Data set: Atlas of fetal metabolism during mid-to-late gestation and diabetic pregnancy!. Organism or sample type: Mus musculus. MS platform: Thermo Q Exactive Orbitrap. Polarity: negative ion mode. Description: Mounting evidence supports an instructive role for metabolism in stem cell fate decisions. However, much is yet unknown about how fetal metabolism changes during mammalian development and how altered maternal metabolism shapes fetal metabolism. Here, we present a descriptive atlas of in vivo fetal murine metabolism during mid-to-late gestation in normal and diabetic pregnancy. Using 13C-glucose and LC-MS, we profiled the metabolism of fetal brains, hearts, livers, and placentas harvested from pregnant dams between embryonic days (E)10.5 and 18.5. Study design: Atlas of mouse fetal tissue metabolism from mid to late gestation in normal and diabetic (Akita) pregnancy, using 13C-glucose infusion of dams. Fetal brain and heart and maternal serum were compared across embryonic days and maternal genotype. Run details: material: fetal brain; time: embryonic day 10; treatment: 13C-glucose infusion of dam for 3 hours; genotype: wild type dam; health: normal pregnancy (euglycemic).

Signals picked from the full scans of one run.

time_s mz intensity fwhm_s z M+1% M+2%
1025 299.8612 1.4e4 21 - - -
1025 238.8891 1.3e4 14 - - -
1028 336.8653 2.5e4 188 - - -
1028 182.8961 2.4e4 28 - - -
1028 254.9290 1.5e4 142 - - -
1028 316.8797 1.1e4 171 - - -
1032 184.9360 1.1e4 42 - - -
1032 160.9078 1.0e4 28 - - -
1036 156.9062 3.0e4 49 - - -
1036 194.9623 1.3e4 125 - - -
1039 296.8801 1.4e4 90 - - -
1039 138.9808 1.0e4 209 - - -
1042 182.9917 3.4e4 41 - - -
1042 181.9566 1.6e4 226 - - -
1042 118.0070 1.4e4 240 - - -
1046 194.9502 1.1e5 177 - - -
1046 300.9015 1.2e4 278 - - -
1049 222.9130 8.4e4 230 - - -
1049 354.8759 5.4e4 191 - - -
1049 282.9041 1.3e4 272 - - -
1049 356.8644 1.2e4 251 - - -
1053 294.9093 4.3e4 128 - - -
1053 262.9058 3.4e4 51 - - -
1053 276.8993 2.4e4 173 - - -
1053 200.9398 1.4e4 312 - - -
1053 316.0423 1.2e4 205 - - -
1053 146.9638 1.1e4 21 - - -
1053 320.8884 1.1e4 83 - - -
1056 180.9560 1.2e5 258 - - -
1056 376.8584 4.0e4 62 - - -
1056 206.9353 1.7e4 209 - - -
1056 224.9458 1.2e4 255 - - -
1056 227.9138 1.1e4 38 - - -
1056 304.9179 1.0e4 124 - - -
1060 306.8950 3.0e4 34 - - -
1060 316.8909 2.5e4 34 - - -
1060 248.9256 2.2e4 34 - - -
1060 189.9565 1.8e4 261 - - -
1060 342.8702 1.8e4 38 - - -
1060 460.8393 1.7e4 38 - - -
1060 260.9216 1.6e4 59 - - -
1060 258.9459 1.4e4 76 - - -
1060 346.8739 1.1e4 49 - - -
1060 94.9818 1.0e4 69 - - -
1060 271.9060 1.0e4 45 - - -
1063 246.9279 1.2e5 58 - - -
1063 224.9136 6.4e4 45 - - -
1063 234.9428 5.4e4 55 - - -
1063 377.9799 4.1e4 41 - - -
1063 482.8220 1.7e4 34 - - -
1063 288.8846 1.7e4 34 - - -
1067 310.8753 6.7e4 31 - - -
1067 312.0088 6.3e4 45 - - -
1067 328.8763 6.0e4 31 - - -
1067 312.8995 5.9e4 41 1 33 -
1067 394.8473 5.1e4 24 - - -
1067 264.9063 4.9e4 31 - - -
1067 352.8914 4.3e4 34 - - -
1067 300.9143 3.9e4 28 - - -
1067 182.8957 2.9e4 14 - - -
1067 417.9722 2.4e4 30 - - -
1067 426.8514 2.4e4 20 - - -
1067 368.8659 2.1e4 10 - - -
1067 286.9203 2.0e4 31 - - -
1067 382.8622 1.4e4 31 - - -
1067 72.9679 1.3e4 411 - - -
1067 247.9100 1.3e4 34 - - -
1067 298.9382 1.3e4 45 - - -
1070 250.9186 6.5e4 13 - - -
1070 418.8630 4.1e4 20 - - -
1070 370.8697 4.0e4 20 - - -
1070 434.8389 3.8e4 21 - - -
1070 436.8411 3.1e4 23 - - -
1070 456.8307 2.8e4 13 - - -
1070 330.8780 2.7e4 21 - - -
1070 239.9274 2.0e4 21 - - -
1070 483.9433 2.0e4 14 - - -
1070 432.8555 2.0e4 10 - - -
1070 318.8857 1.9e4 14 - - -
1070 182.9962 1.8e4 120 - - -
1070 524.8259 1.5e4 13 - - -
1070 109.0387 1.3e4 51 - - -
1070 454.8358 1.3e4 28 - - -
1073 356.8821 8.0e4 17 - - -
1073 303.9001 7.6e4 17 - - -
1073 336.8860 7.1e4 20 - - -
1073 389.8672 6.5e4 13 - - -
1073 291.8929 5.6e4 17 - - -
1073 462.8454 5.6e4 17 - - -
1073 364.8703 5.4e4 17 - - -
1073 344.8741 5.3e4 17 - - -
1073 450.8382 5.0e4 13 - - -
1073 373.8822 5.0e4 13 - - -
1073 397.8562 4.9e4 17 - - -
1073 478.8537 4.4e4 17 - - -
1073 311.8888 4.3e4 20 - - -
1073 375.8660 4.0e4 13 - - -
1073 442.8490 3.9e4 17 - - -
1073 283.9043 3.7e4 20 - - -
1073 417.8527 3.7e4 13 - - -
